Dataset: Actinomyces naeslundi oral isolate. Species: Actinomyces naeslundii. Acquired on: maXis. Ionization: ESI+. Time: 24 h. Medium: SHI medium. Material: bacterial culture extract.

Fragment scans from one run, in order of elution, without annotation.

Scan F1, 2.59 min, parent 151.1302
peakList = [(93.008, 6.0), (104.006, 4.6), (109.976, 4.7), (110.007, 5.3), (120.080, 7.1), (121.081, 4.6), (128.022, 5.2), (132.004, 5.6), (132.902, 6.1), (134.095, 22.5), (135.103, 100.0), (136.107, 30.0), (143.909, 4.6), (151.131, 10.8)]

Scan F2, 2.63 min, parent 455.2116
peakList = [(102.055, 15.1), (110.076, 16.7), (130.099, 13.8), (167.077, 14.7), (189.004, 14.7), (215.139, 100.0), (259.142, 13.6), (305.776, 13.6), (316.076, 24.9), (338.163, 18.7), (345.112, 14.9), (363.948, 14.3), (428.124, 17.4), (449.172, 13.6)]

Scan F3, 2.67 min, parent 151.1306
peakList = [(92.947, 6.4), (104.008, 7.1), (107.094, 6.1), (110.009, 8.0), (112.035, 5.9), (113.964, 7.1), (120.079, 5.9), (132.004, 14.2), (134.097, 50.4), (135.104, 100.0), (136.001, 8.8), (136.106, 9.9), (143.034, 8.4), (151.130, 25.9)]

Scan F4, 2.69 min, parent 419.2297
peakList = [(143.115, 12.6), (157.133, 12.0), (171.111, 14.6), (213.119, 19.9), (215.110, 9.2), (243.033, 9.2), (255.144, 21.1), (334.179, 100.0), (334.675, 50.0), (336.175, 9.7), (386.987, 9.5), (394.212, 10.8), (400.232, 13.0), (412.227, 9.6)]

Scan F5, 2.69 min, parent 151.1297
peakList = [(91.055, 7.5), (110.971, 6.0), (111.009, 8.2), (120.080, 4.9), (128.027, 4.5), (132.002, 5.8), (134.094, 48.4), (134.938, 5.0), (135.103, 100.0), (136.109, 4.7), (151.130, 10.4)]

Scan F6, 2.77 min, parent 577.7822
peakList = [(159.116, 17.9), (339.680, 18.2), (379.696, 21.1), (382.077, 18.2), (407.697, 26.8), (436.218, 26.6), (484.220, 19.1), (484.733, 100.0), (485.240, 39.7), (485.736, 25.1), (513.117, 17.5), (520.460, 17.7), (571.303, 20.1), (577.789, 48.1)]

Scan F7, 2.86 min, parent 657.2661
peakList = [(157.105, 45.0), (166.057, 45.7), (235.091, 51.4), (314.129, 45.7), (315.171, 45.7), (332.148, 56.4), (333.150, 100.0), (390.841, 45.7), (431.222, 50.0), (480.185, 51.4), (507.825, 58.6), (522.555, 46.4), (641.003, 48.6), (657.273, 93.6)]

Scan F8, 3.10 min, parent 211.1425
peakList = [(120.006, 9.9), (138.126, 12.5), (140.960, 9.0), (150.987, 8.9), (154.073, 16.3), (155.069, 11.4), (155.150, 8.6), (163.063, 9.3), (167.067, 8.2), (167.087, 9.5), (168.955, 9.0), (183.149, 15.9), (190.010, 8.1), (211.142, 100.0)]

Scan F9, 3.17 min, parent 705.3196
peakList = [(260.121, 26.6), (401.652, 17.9), (507.211, 14.4), (511.577, 15.6), (556.750, 17.2), (594.902, 15.1), (601.747, 17.2), (622.650, 15.8), (638.793, 16.3), (644.009, 100.0), (652.559, 14.4), (659.757, 14.4), (703.815, 25.1), (705.325, 42.1)]

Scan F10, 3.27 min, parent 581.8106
peakList = [(137.075, 21.2), (155.085, 26.7), (171.077, 29.0), (183.146, 40.6), (184.154, 28.7), (253.091, 22.0), (411.730, 22.9), (486.161, 22.3), (496.757, 75.6), (497.262, 55.3), (497.757, 49.6), (518.025, 23.5), (555.283, 27.8), (581.809, 100.0)]

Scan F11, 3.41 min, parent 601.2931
peakList = [(167.082, 12.3), (171.079, 16.8), (187.072, 24.0), (244.169, 17.7), (245.159, 19.0), (301.184, 12.6), (414.236, 26.4), (451.859, 12.4), (499.742, 13.1), (508.260, 83.0), (508.769, 30.1), (509.255, 21.5), (595.276, 12.4), (601.296, 100.0)]

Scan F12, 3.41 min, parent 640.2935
peakList = [(171.076, 76.8), (183.152, 42.5), (268.124, 50.9), (396.184, 37.7), (411.724, 53.9), (415.180, 52.6), (496.758, 81.1), (497.256, 47.4), (525.223, 37.7), (585.247, 66.2), (586.262, 60.5), (612.309, 38.2), (613.306, 39.9), (640.298, 100.0)]

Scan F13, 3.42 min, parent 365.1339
peakList = [(139.089, 16.4), (168.051, 14.2), (180.005, 16.7), (233.966, 14.2), (236.035, 11.9), (280.935, 13.3), (293.086, 12.6), (314.182, 14.2), (325.130, 15.1), (325.762, 14.2), (330.937, 15.8), (347.311, 13.1), (363.257, 17.6), (365.136, 100.0)]

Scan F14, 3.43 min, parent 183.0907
peakList = [(97.968, 12.0), (101.947, 7.1), (113.965, 8.1), (125.989, 10.0), (126.968, 7.1), (127.972, 6.9), (140.954, 7.2), (141.959, 26.6), (142.065, 12.8), (142.959, 7.4), (150.088, 7.7), (154.138, 8.1), (169.069, 7.0), (183.091, 100.0)]

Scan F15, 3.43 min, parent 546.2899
peakList = [(136.076, 24.0), (233.127, 54.6), (234.129, 15.6), (261.118, 42.0), (268.164, 27.4), (279.137, 19.6), (299.138, 16.2), (376.188, 100.0), (377.190, 23.2), (416.903, 15.0), (467.148, 15.2), (481.486, 17.1), (486.442, 15.0), (546.284, 21.7)]

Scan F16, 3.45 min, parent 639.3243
peakList = [(142.046, 19.2), (171.077, 16.9), (258.138, 19.0), (318.125, 26.5), (411.730, 25.4), (415.177, 22.6), (481.267, 18.0), (496.761, 30.4), (497.263, 22.3), (525.224, 18.3), (585.256, 17.3), (612.310, 30.1), (613.317, 20.0), (639.328, 100.0)]

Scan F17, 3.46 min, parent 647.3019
peakList = [(121.094, 8.2), (187.107, 6.5), (332.152, 7.6), (341.171, 8.9), (346.036, 8.2), (428.383, 7.1), (461.201, 7.5), (563.438, 6.5), (587.267, 7.2), (616.630, 6.8), (636.210, 7.1), (644.010, 100.0), (645.012, 34.9), (647.297, 10.6)]

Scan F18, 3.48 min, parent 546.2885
peakList = [(129.098, 10.3), (136.074, 18.4), (173.093, 8.3), (197.979, 7.9), (233.127, 37.8), (261.123, 16.7), (268.157, 10.1), (279.139, 8.8), (376.186, 100.0), (377.193, 29.5), (431.225, 24.1), (475.873, 8.6), (500.772, 7.9), (546.288, 16.0)]

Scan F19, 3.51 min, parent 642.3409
peakList = [(155.082, 14.7), (172.080, 13.6), (198.121, 21.2), (226.118, 45.3), (226.163, 15.4), (229.962, 17.9), (355.161, 38.4), (472.236, 75.2), (474.220, 15.4), (497.260, 15.0), (509.270, 15.8), (525.271, 20.1), (627.201, 16.1), (642.345, 100.0)]

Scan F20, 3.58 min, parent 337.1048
peakList = [(131.004, 59.0), (142.979, 68.0), (161.003, 68.0), (169.134, 61.0), (185.161, 58.0), (213.158, 83.0), (269.120, 66.0), (273.108, 66.0), (289.777, 66.0), (293.062, 60.0), (306.114, 57.0), (315.188, 63.0), (318.660, 65.0), (337.105, 100.0)]

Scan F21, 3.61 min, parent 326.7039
peakList = [(130.051, 17.1), (130.068, 12.6), (147.078, 20.0), (169.133, 25.8), (180.032, 10.5), (185.164, 64.6), (191.141, 10.9), (212.953, 10.3), (213.159, 40.6), (244.129, 100.0), (267.108, 22.7), (285.280, 29.8), (291.970, 11.1), (310.212, 22.7)]

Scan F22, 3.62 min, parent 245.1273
peakList = [(98.056, 9.7), (120.081, 29.0), (121.083, 10.1), (126.080, 8.2), (138.023, 9.2), (154.073, 51.8), (172.109, 18.3), (189.004, 8.2), (190.122, 8.9), (194.910, 10.4), (198.138, 10.0), (216.134, 9.8), (217.128, 24.8), (245.127, 100.0)]

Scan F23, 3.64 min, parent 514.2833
peakList = [(116.069, 12.3), (159.073, 17.1), (187.070, 14.1), (189.007, 12.5), (212.979, 14.6), (229.154, 100.0), (230.153, 27.4), (232.089, 13.0), (256.044, 11.8), (321.994, 13.8), (385.196, 11.5), (490.652, 12.8), (492.558, 11.6), (514.286, 16.1)]

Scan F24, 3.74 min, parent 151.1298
peakList = [(90.977, 7.9), (106.062, 6.2), (107.073, 5.6), (109.061, 7.5), (110.976, 11.5), (119.049, 6.3), (119.068, 6.0), (120.079, 7.3), (130.072, 8.3), (132.007, 7.6), (134.094, 22.8), (135.103, 100.0), (136.107, 29.6), (151.130, 37.5)]

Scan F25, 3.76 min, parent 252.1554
peakList = [(99.075, 11.6), (115.953, 13.3), (131.974, 14.7), (151.046, 13.8), (180.078, 12.1), (184.909, 11.4), (195.934, 13.3), (213.921, 10.9), (219.980, 13.5), (232.073, 12.8), (239.952, 16.4), (246.114, 18.3), (248.104, 11.9), (252.154, 100.0)]

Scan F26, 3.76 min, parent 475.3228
peakList = [(120.083, 8.6), (150.953, 7.4), (166.979, 8.3), (237.900, 7.3), (239.074, 7.0), (242.152, 10.9), (261.152, 7.0), (314.204, 7.5), (331.020, 7.2), (337.208, 8.2), (382.681, 8.0), (436.919, 7.5), (459.133, 7.9), (475.323, 100.0)]

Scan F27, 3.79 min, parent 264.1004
peakList = [(107.083, 8.2), (120.079, 11.6), (128.985, 9.1), (129.048, 8.3), (130.052, 8.3), (138.051, 8.1), (160.057, 7.9), (160.993, 8.2), (216.040, 8.1), (229.094, 9.0), (229.151, 8.3), (245.128, 27.9), (249.004, 9.4), (264.100, 100.0)]

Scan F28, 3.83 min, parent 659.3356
peakList = [(171.112, 13.2), (217.129, 36.5), (219.143, 13.5), (245.114, 100.0), (246.111, 19.9), (282.017, 12.8), (311.159, 12.8), (315.110, 13.3), (388.237, 13.3), (489.239, 29.3), (507.228, 13.5), (577.441, 13.0), (651.735, 14.5), (659.342, 46.8)]

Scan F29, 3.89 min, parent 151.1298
peakList = [(92.906, 8.7), (110.007, 7.7), (118.068, 9.5), (120.079, 10.2), (121.086, 8.3), (128.026, 8.4), (132.001, 12.8), (134.096, 55.3), (135.103, 100.0), (136.105, 44.1), (137.110, 20.2), (147.049, 7.1), (149.124, 7.7), (151.131, 27.2)]

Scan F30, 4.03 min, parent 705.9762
peakList = [(195.990, 13.6), (296.075, 12.9), (302.673, 12.7), (429.422, 16.2), (441.449, 15.3), (462.506, 12.7), (497.797, 18.6), (602.016, 12.9), (644.012, 100.0), (644.999, 26.5), (646.019, 23.2), (702.963, 15.1), (703.776, 13.1), (703.982, 16.0)]

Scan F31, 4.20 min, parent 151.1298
peakList = [(93.057, 4.9), (94.069, 4.9), (110.974, 11.1), (120.080, 19.0), (121.068, 6.2), (128.024, 5.9), (131.002, 5.2), (132.003, 11.8), (133.087, 5.0), (134.097, 28.5), (135.103, 100.0), (136.106, 14.2), (149.027, 5.2), (151.128, 31.6)]

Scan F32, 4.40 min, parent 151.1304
peakList = [(95.073, 6.3), (105.032, 5.1), (106.060, 5.0), (106.079, 6.5), (119.070, 5.0), (120.079, 26.4), (121.088, 7.3), (123.089, 6.8), (132.001, 6.4), (134.096, 61.2), (135.104, 100.0), (136.107, 24.6), (148.120, 4.8), (151.130, 34.6)]

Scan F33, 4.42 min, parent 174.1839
peakList = [(120.080, 5.7), (132.002, 17.0), (133.925, 3.4), (134.938, 3.6), (135.001, 8.9), (139.115, 8.0), (146.991, 4.9), (156.179, 5.5), (157.172, 4.3), (158.957, 5.8), (161.119, 4.3), (162.915, 4.5), (165.010, 4.7), (174.185, 100.0)]

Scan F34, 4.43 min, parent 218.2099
peakList = [(106.087, 8.2), (118.925, 7.1), (121.086, 6.7), (146.994, 7.9), (147.999, 8.0), (176.065, 8.2), (178.963, 6.7), (186.053, 6.1), (190.119, 9.0), (193.000, 11.5), (197.973, 5.8), (200.197, 6.8), (216.084, 6.5), (218.210, 100.0)]

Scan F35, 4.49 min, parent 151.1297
peakList = [(94.065, 4.7), (109.005, 4.3), (115.055, 4.2), (120.080, 21.7), (132.001, 8.1), (132.075, 4.2), (133.085, 5.0), (134.097, 50.2), (135.103, 100.0), (136.107, 5.7), (139.070, 4.4), (151.129, 23.9)]

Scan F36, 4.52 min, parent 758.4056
peakList = [(169.096, 26.1), (171.113, 22.3), (199.109, 15.5), (217.134, 41.8), (227.101, 49.5), (229.120, 31.4), (247.126, 27.7), (316.171, 15.5), (326.173, 24.8), (344.182, 64.1), (345.179, 30.2), (588.293, 35.4), (589.313, 20.2), (758.406, 100.0)]

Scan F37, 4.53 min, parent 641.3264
peakList = [(129.102, 47.9), (131.082, 27.0), (136.075, 100.0), (173.127, 29.3), (185.166, 57.1), (306.156, 27.4), (310.166, 29.3), (417.277, 26.0), (435.198, 47.9), (548.281, 41.0), (549.290, 24.9), (612.066, 25.3), (619.313, 46.2), (620.324, 28.2)]

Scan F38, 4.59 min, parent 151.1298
peakList = [(118.068, 4.2), (120.079, 15.8), (124.014, 7.9), (132.003, 5.2), (134.097, 27.8), (135.104, 100.0), (136.106, 15.3), (151.131, 29.4)]

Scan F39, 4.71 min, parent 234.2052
peakList = [(100.992, 15.7), (105.034, 14.3), (118.089, 13.1), (152.011, 14.7), (152.048, 13.8), (157.015, 15.2), (161.959, 14.3), (186.181, 13.5), (191.048, 15.0), (211.130, 15.9), (218.025, 24.7), (221.095, 17.6), (232.095, 22.1), (234.207, 100.0)]

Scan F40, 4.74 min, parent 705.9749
peakList = [(286.106, 11.0), (295.001, 11.8), (462.732, 10.1), (482.915, 11.4), (500.674, 14.6), (545.058, 11.6), (553.182, 13.8), (602.005, 11.6), (624.031, 10.5), (644.012, 100.0), (645.014, 23.4), (668.332, 10.5), (687.327, 11.4), (705.978, 22.4)]

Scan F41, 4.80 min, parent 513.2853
peakList = [(120.079, 17.3), (129.069, 10.1), (171.150, 14.6), (195.109, 14.0), (199.144, 39.6), (217.132, 13.3), (242.152, 10.3), (245.112, 100.0), (342.185, 19.3), (414.214, 49.9), (414.711, 11.4), (415.217, 10.7), (455.262, 24.1), (490.524, 10.4)]

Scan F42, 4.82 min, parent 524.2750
peakList = [(171.146, 11.6), (199.144, 11.7), (200.148, 15.2), (203.074, 8.9), (331.901, 8.5), (340.906, 7.8), (342.186, 7.1), (425.209, 100.0), (425.711, 67.9), (426.212, 12.6), (431.185, 9.3), (439.924, 7.5), (480.268, 7.2), (480.918, 10.7)]

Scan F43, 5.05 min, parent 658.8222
peakList = [(135.000, 74.7), (148.067, 74.7), (155.076, 71.1), (226.150, 69.9), (349.980, 89.1), (389.709, 68.7), (417.985, 71.1), (468.414, 80.7), (480.426, 69.9), (492.603, 73.5), (521.869, 100.0), (530.190, 95.2), (586.024, 72.3), (644.015, 85.5)]

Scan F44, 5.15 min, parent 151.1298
peakList = [(120.079, 8.9), (134.095, 22.5), (135.103, 100.0), (136.106, 17.0), (151.131, 14.6)]

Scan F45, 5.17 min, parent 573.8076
peakList = [(171.150, 42.5), (185.166, 14.1), (199.142, 25.7), (223.052, 13.4), (352.916, 14.1), (366.847, 15.6), (376.681, 14.4), (474.743, 100.0), (475.245, 57.1), (475.739, 18.5), (557.257, 14.1), (558.634, 20.1), (562.827, 14.9), (573.810, 50.6)]

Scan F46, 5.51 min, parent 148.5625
peakList = [(106.005, 5.0), (107.069, 4.5), (110.982, 8.0), (118.065, 5.4), (120.081, 14.2), (121.086, 4.8), (124.013, 6.2), (131.066, 4.5), (132.002, 12.7), (132.077, 4.7), (134.096, 35.2), (135.103, 100.0), (136.101, 4.2)]

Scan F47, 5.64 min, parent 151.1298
peakList = [(96.959, 5.4), (107.088, 4.4), (108.082, 5.9), (117.055, 5.3), (120.079, 10.7), (134.096, 23.3), (134.943, 4.7), (135.003, 4.2), (135.103, 100.0), (136.106, 12.5), (137.110, 5.3), (148.115, 5.8), (149.124, 5.0), (151.130, 30.9)]

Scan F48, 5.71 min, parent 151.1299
peakList = [(116.967, 4.2), (120.080, 13.9), (132.000, 6.1), (134.095, 27.4), (135.103, 100.0), (136.107, 15.3), (151.131, 27.6)]

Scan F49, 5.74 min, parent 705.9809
peakList = [(134.998, 13.3), (165.105, 13.6), (185.134, 12.9), (211.070, 15.0), (313.135, 17.1), (348.849, 15.0), (544.909, 14.5), (564.541, 18.1), (637.984, 14.3), (644.006, 100.0), (645.009, 16.2), (657.245, 12.9), (672.232, 13.6), (675.291, 13.3)]

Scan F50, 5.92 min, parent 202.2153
peakList = [(101.950, 5.3), (130.006, 5.8), (130.065, 7.8), (136.929, 5.6), (137.960, 5.9), (142.956, 7.2), (152.129, 6.1), (163.078, 7.7), (174.121, 6.5), (184.204, 19.3), (185.216, 8.6), (186.966, 6.0), (195.072, 5.9), (202.216, 100.0)]

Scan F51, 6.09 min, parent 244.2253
peakList = [(94.073, 14.1), (100.074, 11.3), (101.948, 10.4), (154.074, 11.8), (158.924, 8.1), (182.899, 12.5), (184.974, 10.8), (195.049, 12.0), (208.159, 9.1), (220.864, 10.4), (226.179, 37.4), (226.215, 100.0), (242.206, 10.6), (244.227, 90.4)]

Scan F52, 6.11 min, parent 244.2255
peakList = [(100.073, 11.7), (116.950, 16.0), (125.133, 13.6), (140.971, 11.7), (160.988, 11.5), (182.952, 12.8), (194.944, 11.9), (202.949, 14.3), (209.952, 13.0), (225.096, 12.1), (226.183, 18.7), (226.215, 100.0), (227.219, 17.2), (244.227, 37.2)]

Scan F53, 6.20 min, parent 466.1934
peakList = [(178.979, 15.1), (212.094, 31.5), (242.103, 15.8), (256.022, 14.8), (295.134, 16.4), (319.125, 32.2), (343.135, 19.2), (361.117, 16.9), (376.139, 16.4), (380.923, 15.1), (389.144, 16.4), (392.953, 15.8), (406.174, 27.2), (466.193, 100.0)]

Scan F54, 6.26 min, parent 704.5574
peakList = [(291.882, 11.0), (373.975, 10.8), (427.989, 17.1), (453.926, 13.7), (468.953, 11.4), (473.272, 13.7), (476.191, 12.4), (478.791, 12.7), (563.539, 16.7), (591.984, 12.9), (622.039, 12.4), (623.385, 12.4), (644.013, 100.0), (645.018, 17.5)]

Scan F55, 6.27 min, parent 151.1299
peakList = [(106.066, 4.2), (120.080, 10.1), (121.084, 6.7), (134.096, 37.0), (135.104, 100.0), (136.107, 20.1), (151.130, 12.1)]

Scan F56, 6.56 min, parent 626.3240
peakList = [(211.143, 22.6), (229.154, 14.1), (273.132, 39.6), (301.131, 19.3), (326.207, 25.3), (398.178, 23.3), (434.257, 13.0), (476.992, 15.1), (487.382, 13.6), (511.269, 14.7), (541.009, 23.9), (585.402, 14.9), (623.032, 100.0), (624.016, 29.3)]

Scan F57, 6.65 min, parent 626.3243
peakList = [(185.947, 19.9), (205.983, 12.6), (257.084, 11.9), (331.952, 21.6), (393.968, 11.4), (451.462, 11.7), (476.986, 15.1), (522.015, 12.9), (541.003, 14.1), (541.996, 15.3), (560.017, 15.5), (622.030, 19.6), (623.029, 100.0), (624.034, 49.1)]

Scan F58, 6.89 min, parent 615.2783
peakList = [(224.136, 16.6), (238.103, 15.2), (297.117, 13.8), (342.160, 14.6), (343.128, 46.4), (344.132, 20.5), (495.196, 22.0), (509.215, 18.7), (539.395, 13.1), (558.162, 15.4), (583.253, 100.0), (584.258, 38.4), (585.253, 14.4), (615.285, 14.8)]

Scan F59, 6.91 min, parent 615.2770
peakList = [(232.134, 19.1), (251.121, 31.8), (269.121, 19.7), (286.112, 20.0), (304.122, 39.4), (393.206, 19.7), (402.192, 28.8), (450.109, 24.5), (452.519, 19.1), (479.868, 21.8), (539.626, 20.6), (583.250, 100.0), (584.259, 34.8), (615.281, 37.0)]

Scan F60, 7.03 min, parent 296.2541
peakList = [(123.085, 8.0), (149.090, 8.6), (174.965, 7.8), (181.011, 8.4), (193.053, 8.6), (208.967, 9.5), (213.954, 11.8), (228.931, 10.1), (242.119, 9.4), (250.938, 10.0), (258.256, 8.1), (267.120, 11.0), (271.923, 9.1), (296.255, 100.0)]
